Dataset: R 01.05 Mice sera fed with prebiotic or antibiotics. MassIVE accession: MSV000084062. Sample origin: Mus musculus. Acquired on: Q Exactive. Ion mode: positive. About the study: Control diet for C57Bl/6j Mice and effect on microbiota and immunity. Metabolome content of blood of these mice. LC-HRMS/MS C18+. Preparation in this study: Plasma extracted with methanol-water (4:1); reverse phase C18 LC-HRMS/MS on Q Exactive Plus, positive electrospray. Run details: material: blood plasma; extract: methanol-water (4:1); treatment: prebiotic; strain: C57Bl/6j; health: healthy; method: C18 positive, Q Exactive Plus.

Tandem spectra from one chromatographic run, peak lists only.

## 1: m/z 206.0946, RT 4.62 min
#1 118.0653/66
#2 119.0686/160
#3 133.0840/56
#4 144.0778/31
#5 145.0843/128
#6 146.0599/188
#7 147.0634/620
#8 160.0948/59
#9 171.0632/37
#10 189.0738/999

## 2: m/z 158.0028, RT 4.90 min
#1 53.0393/34
#2 55.9351/50
#3 78.9975/139
#4 95.0860/78
#5 97.0080/744
#6 106.9922/490
#7 112.1124/47
#8 120.0236/34
#9 125.0026/999
#10 130.0080/45
#11 130.0653/45
#12 141.0181/41
#13 148.0186/54

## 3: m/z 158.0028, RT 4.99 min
#1 53.0393/31
#2 55.9351/54
#3 78.9976/136
#4 95.0860/32
#5 97.0080/691
#6 106.9922/469
#7 112.1122/46
#8 120.0236/46
#9 125.0026/999
#10 130.0078/43
#11 141.0172/38
#12 148.0183/74

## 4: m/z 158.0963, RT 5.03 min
#1 53.0394/28
#2 55.9354/25
#3 68.9559/19
#4 78.9975/76
#5 83.0495/17
#6 93.0371/25
#7 95.0496/24
#8 95.0858/24
#9 97.0080/374
#10 106.9922/249
#11 112.0760/20
#12 120.0236/18
#13 125.0026/552
#14 130.0074/18
#15 130.0648/19
#16 141.0180/45
#17 148.0181/29
#18 158.0963/999

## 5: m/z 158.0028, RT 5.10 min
#1 53.0393/32
#2 55.9351/46
#3 78.9975/127
#4 97.0080/682
#5 106.9922/456
#6 112.1123/35
#7 120.0238/60
#8 125.0026/999
#9 130.0079/50
#10 141.0182/36
#11 148.0181/99

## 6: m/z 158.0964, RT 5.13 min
#1 55.9351/42
#2 78.9976/109
#3 93.0370/40
#4 95.0492/26
#5 97.0080/513
#6 106.9922/345
#7 112.1122/28
#8 120.0238/40
#9 125.0025/813
#10 130.0078/62
#11 141.0179/54
#12 148.0181/68
#13 158.0963/999

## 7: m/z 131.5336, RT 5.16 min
#1 69.0705/63
#2 86.0969/999
#3 93.0371/105
#4 117.1597/42

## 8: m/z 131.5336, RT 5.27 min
#1 69.0706/56
#2 75.0265/41
#3 86.0969/999
#4 93.0371/113

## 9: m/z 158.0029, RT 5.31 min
#1 55.9351/41
#2 69.0764/36
#3 78.9976/135
#4 95.0860/31
#5 97.0080/702
#6 106.9922/427
#7 120.0234/54
#8 125.0026/999
#9 130.0080/77
#10 141.0183/35
#11 148.0183/115

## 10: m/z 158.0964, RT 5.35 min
#1 55.9350/44
#2 78.9976/110
#3 93.0373/30
#4 95.0861/26
#5 97.0080/550
#6 106.9922/315
#7 120.0239/47
#8 125.0025/719
#9 130.0078/52
#10 141.0176/34
#11 148.0182/74
#12 158.0962/999

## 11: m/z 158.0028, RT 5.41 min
#1 53.0392/30
#2 55.9351/34
#3 78.9977/109
#4 95.0861/31
#5 97.0080/662
#6 106.9923/451
#7 120.0236/55
#8 125.0026/999
#9 130.0080/89
#10 130.0652/40
#11 141.0180/52
#12 148.0183/101

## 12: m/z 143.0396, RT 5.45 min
#1 55.0551/131
#2 67.0891/110
#3 69.0341/287
#4 73.0173/100
#5 78.9974/142
#6 90.0689/104
#7 97.0078/317
#8 115.0578/150
#9 120.0237/999
#10 133.0682/205

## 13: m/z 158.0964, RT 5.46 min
#1 55.9351/39
#2 78.9977/96
#3 93.0369/28
#4 97.0080/481
#5 106.9922/345
#6 120.0239/38
#7 125.0025/761
#8 130.0078/72
#9 141.0180/58
#10 148.0183/83
#11 158.0963/999

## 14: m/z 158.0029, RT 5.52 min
#1 78.9976/140
#2 97.0080/701
#3 106.9922/465
#4 120.0237/55
#5 125.0026/999
#6 130.0081/104
#7 148.0183/123

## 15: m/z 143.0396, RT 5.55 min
#1 55.0551/241
#2 61.9670/103
#3 69.0344/288
#4 97.0080/303
#5 120.0238/999
#6 125.0230/158

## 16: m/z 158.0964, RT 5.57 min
#1 55.9351/37
#2 78.9978/98
#3 95.0862/28
#4 97.0080/506
#5 106.9922/372
#6 120.0237/55
#7 125.0026/807
#8 130.0085/63
#9 141.0181/52
#10 148.0185/97
#11 158.0964/999

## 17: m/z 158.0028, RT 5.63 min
#1 55.9350/32
#2 78.9977/144
#3 95.0858/44
#4 97.0080/666
#5 106.9922/494
#6 120.0240/49
#7 125.0025/999
#8 130.0079/65
#9 141.0180/42
#10 148.0184/133
#11 158.0025/30

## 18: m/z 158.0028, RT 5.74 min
#1 55.9352/32
#2 78.9975/132
#3 95.0860/31
#4 97.0080/639
#5 106.9923/430
#6 112.0756/30
#7 120.0239/63
#8 125.0027/999
#9 130.0080/78
#10 141.0185/37
#11 148.0183/130
#12 158.0030/39

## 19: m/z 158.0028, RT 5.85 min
#1 78.9975/124
#2 95.0860/34
#3 97.0080/624
#4 106.9922/411
#5 120.0237/67
#6 125.0025/999
#7 130.0082/86
#8 141.0178/41
#9 148.0179/113

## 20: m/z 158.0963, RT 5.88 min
#1 55.9352/25
#2 78.9975/96
#3 97.0080/473
#4 106.9922/303
#5 120.0235/43
#6 125.0026/676
#7 130.0079/62
#8 141.0180/49
#9 148.0182/87
#10 158.0963/999

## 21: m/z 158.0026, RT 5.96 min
#1 78.9976/141
#2 97.0080/660
#3 106.9922/461
#4 120.0237/71
#5 125.0026/999
#6 130.0080/86
#7 141.0181/42
#8 148.0184/139
#9 158.0028/44

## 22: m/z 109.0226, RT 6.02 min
#1 67.0547/999
#2 72.9378/462
#3 87.0043/349
#4 100.1178/216
#5 100.9500/226

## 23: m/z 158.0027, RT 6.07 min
#1 53.0393/32
#2 78.9976/146
#3 97.0080/714
#4 106.9923/489
#5 120.0237/54
#6 125.0025/999
#7 130.0079/113
#8 141.0185/58
#9 148.0182/148

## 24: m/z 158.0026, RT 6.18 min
#1 55.9350/38
#2 78.9977/153
#3 97.0080/653
#4 106.9921/438
#5 120.0235/82
#6 125.0025/999
#7 130.0077/70
#8 141.0181/47
#9 148.0181/140

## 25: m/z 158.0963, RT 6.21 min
#1 55.9351/22
#2 78.9976/87
#3 95.0859/20
#4 97.0080/415
#5 106.9922/305
#6 112.1124/21
#7 120.0237/44
#8 125.0026/633
#9 130.0078/58
#10 141.0182/62
#11 148.0184/89
#12 158.0963/999

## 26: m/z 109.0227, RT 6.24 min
#1 67.0548/999
#2 68.0503/317
#3 81.0701/232
#4 87.0043/369

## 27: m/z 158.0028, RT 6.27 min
#1 67.9254/73
#2 78.9977/165
#3 95.0858/31
#4 97.0080/710
#5 106.9922/449
#6 120.0234/67
#7 125.0026/999
#8 130.0081/113
#9 141.0180/42
#10 148.0181/121

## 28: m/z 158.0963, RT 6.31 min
#1 55.9352/24
#2 78.9976/87
#3 97.0080/475
#4 106.9922/335
#5 120.0237/47
#6 125.0026/719
#7 130.0079/79
#8 141.0182/49
#9 148.0183/87
#10 158.0963/999

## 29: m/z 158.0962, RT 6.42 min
#1 55.9351/27
#2 78.9975/106
#3 97.0080/461
#4 106.9922/300
#5 120.0236/48
#6 125.0026/688
#7 130.0079/65
#8 141.0179/64
#9 148.0182/95
#10 158.0963/999

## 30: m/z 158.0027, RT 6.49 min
#1 55.9351/36
#2 78.9977/121
#3 97.0081/654
#4 106.9923/460
#5 120.0235/65
#6 125.0026/999
#7 130.0081/117
#8 141.0173/41
#9 148.0183/115
#10 158.0035/34

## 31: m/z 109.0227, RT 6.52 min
#1 54.0763/186
#2 67.0549/999
#3 68.0501/314
#4 81.0704/400

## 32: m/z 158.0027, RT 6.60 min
#1 78.9977/125
#2 97.0080/705
#3 106.9922/465
#4 120.0238/90
#5 125.0026/999
#6 130.0079/110
#7 141.0182/50
#8 148.0181/130

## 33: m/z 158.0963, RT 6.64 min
#1 55.9352/31
#2 60.9873/22
#3 78.9976/86
#4 95.0859/30
#5 97.0080/494
#6 106.9922/311
#7 120.0237/53
#8 125.0026/672
#9 130.0079/67
#10 141.0178/51
#11 148.0187/102
#12 158.0963/999

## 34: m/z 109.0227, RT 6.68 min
#1 55.0550/473
#2 67.0550/999
#3 72.9377/734

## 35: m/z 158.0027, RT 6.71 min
#1 55.9352/34
#2 78.9976/161
#3 97.0080/757
#4 106.9922/447
#5 120.0237/83
#6 125.0026/999
#7 130.0078/108
#8 141.0181/49
#9 148.0185/153

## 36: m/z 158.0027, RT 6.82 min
#1 78.9975/160
#2 95.0496/30
#3 97.0080/631
#4 106.9922/458
#5 120.0237/75
#6 125.0025/999
#7 130.0078/63
#8 141.0183/59
#9 148.0182/131

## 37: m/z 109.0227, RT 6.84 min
#1 53.0392/343
#2 67.0549/999
#3 68.0499/442
#4 71.9410/394
#5 72.9378/371
#6 79.0550/390
#7 81.0703/383
#8 87.0042/405
#9 94.0414/375

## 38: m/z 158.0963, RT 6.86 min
#1 55.9351/27
#2 70.0656/21
#3 78.9976/112
#4 97.0080/450
#5 106.9922/320
#6 120.0237/51
#7 125.0026/689
#8 130.0081/81
#9 141.0180/45
#10 148.0184/121
#11 158.0963/999

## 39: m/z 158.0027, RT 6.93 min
#1 78.9975/130
#2 97.0080/619
#3 106.9923/467
#4 120.0238/102
#5 125.0026/999
#6 130.0081/100
#7 141.0176/38
#8 148.0184/158
#9 158.0027/48

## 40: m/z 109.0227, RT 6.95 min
#1 51.0753/337
#2 67.0550/999
#3 68.0499/449
#4 72.9378/414
#5 76.0675/377
#6 81.0702/539
#7 87.0049/475
#8 101.8728/376

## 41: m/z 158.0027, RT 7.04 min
#1 55.9351/44
#2 78.9976/122
#3 95.0861/31
#4 97.0080/695
#5 106.9922/450
#6 120.0235/91
#7 125.0025/999
#8 130.0080/121
#9 141.0179/53
#10 148.0182/172
#11 158.0027/38

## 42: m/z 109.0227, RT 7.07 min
#1 57.0571/296
#2 67.0549/999
#3 68.0500/406
#4 87.0046/497

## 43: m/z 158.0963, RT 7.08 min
#1 78.9976/102
#2 97.0080/464
#3 106.9923/317
#4 120.0239/38
#5 125.0026/657
#6 130.0080/77
#7 141.0183/84
#8 148.0181/74
#9 158.0963/999

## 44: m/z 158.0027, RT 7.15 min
#1 55.9351/47
#2 78.9976/158
#3 95.0864/30
#4 97.0080/705
#5 106.9922/511
#6 120.0237/78
#7 125.0026/999
#8 130.0079/109
#9 141.0182/70
#10 148.0182/161

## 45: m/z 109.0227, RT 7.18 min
#1 54.9111/207
#2 67.0549/999
#3 68.0502/344
#4 81.0704/457

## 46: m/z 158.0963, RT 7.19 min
#1 55.9351/37
#2 78.9976/91
#3 97.0080/494
#4 106.9922/330
#5 120.0235/69
#6 125.0026/767
#7 130.0082/93
#8 141.0183/52
#9 148.0184/123
#10 158.0963/999

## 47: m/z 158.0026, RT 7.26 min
#1 78.9978/115
#2 97.0079/631
#3 106.9922/444
#4 120.0234/97
#5 125.0025/999
#6 130.0079/102
#7 141.0177/54
#8 148.0183/183
#9 158.0025/44

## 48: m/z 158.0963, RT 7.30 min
#1 78.9975/90
#2 97.0080/400
#3 106.9922/308
#4 120.0235/63
#5 125.0025/657
#6 130.0083/74
#7 141.0181/64
#8 148.0181/105
#9 158.0963/999

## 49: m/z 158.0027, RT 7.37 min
#1 78.9976/118
#2 97.0079/597
#3 106.9921/452
#4 120.0237/66
#5 125.0025/999
#6 130.0079/119
#7 141.0181/39
#8 148.0181/150

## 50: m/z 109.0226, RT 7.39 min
#1 67.0549/999
#2 81.0702/402
#3 81.0940/283

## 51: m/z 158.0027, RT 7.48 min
#1 55.9350/38
#2 78.9975/148
#3 95.0859/37
#4 97.0080/722
#5 106.9922/476
#6 120.0235/92
#7 125.0025/999
#8 130.0080/117
#9 141.0180/80
#10 148.0183/171
#11 158.0029/32

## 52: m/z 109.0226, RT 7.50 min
#1 67.0549/999
#2 68.0503/433
#3 74.9915/233
#4 87.0046/332

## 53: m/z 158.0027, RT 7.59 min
#1 57.0705/45
#2 78.9976/144
#3 95.0860/33
#4 97.0079/656
#5 102.0918/98
#6 106.9922/427
#7 120.0238/95
#8 125.0025/999
#9 130.0079/95
#10 141.0179/78
#11 148.0182/183

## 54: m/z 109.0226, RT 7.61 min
#1 67.0549/999
#2 68.0502/553
#3 72.9378/571
#4 81.0705/784

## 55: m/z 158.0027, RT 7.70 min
#1 57.0706/35
#2 78.9976/154
#3 97.0080/712
#4 102.0917/31
#5 106.9923/494
#6 112.1123/37
#7 120.0239/75
#8 125.0026/999
#9 130.0078/139
#10 141.0179/44
#11 148.0185/185
#12 158.0033/47

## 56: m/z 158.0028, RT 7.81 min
#1 55.9352/33
#2 78.9975/123
#3 95.0859/44
#4 97.0080/663
#5 106.9923/435
#6 120.0234/92
#7 125.0025/999
#8 130.0078/144
#9 148.0184/168

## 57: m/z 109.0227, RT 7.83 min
#1 67.0549/999
#2 72.9379/285

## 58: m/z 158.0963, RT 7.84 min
#1 78.9976/114
#2 97.0080/408
#3 106.9922/271
#4 112.1122/22
#5 120.0238/54
#6 125.0025/647
#7 130.0081/89
#8 130.0645/21
#9 141.0178/75
#10 148.0183/94
#11 158.0963/999

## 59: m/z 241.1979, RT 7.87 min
#1 57.0708/48
#2 72.0013/34
#3 75.0266/305
#4 81.0704/43
#5 93.0370/999
#6 95.0859/50
#7 116.0527/151
#8 143.0882/36
#9 200.2010/41
#10 223.1686/39
#11 241.1980/183

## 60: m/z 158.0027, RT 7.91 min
#1 78.9976/117
#2 97.0079/614
#3 106.9922/457
#4 120.0238/80
#5 125.0026/999
#6 130.0080/125
#7 141.0180/67
#8 148.0183/166
#9 158.0028/41

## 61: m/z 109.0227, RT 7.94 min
#1 53.0530/361
#2 67.0548/999
#3 68.0500/527
#4 72.0517/285
#5 72.9376/452
#6 81.0705/382

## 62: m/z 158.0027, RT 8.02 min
#1 55.9351/43
#2 78.9976/171
#3 97.0080/639
#4 102.0918/32
#5 106.9922/463
#6 120.0237/78
#7 125.0026/999
#8 130.0082/114
#9 141.0180/60
#10 148.0185/154
#11 158.0032/39

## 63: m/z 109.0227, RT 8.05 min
#1 57.0711/517
#2 67.0548/999
#3 72.9378/943
#4 81.0703/609
#5 87.0045/907
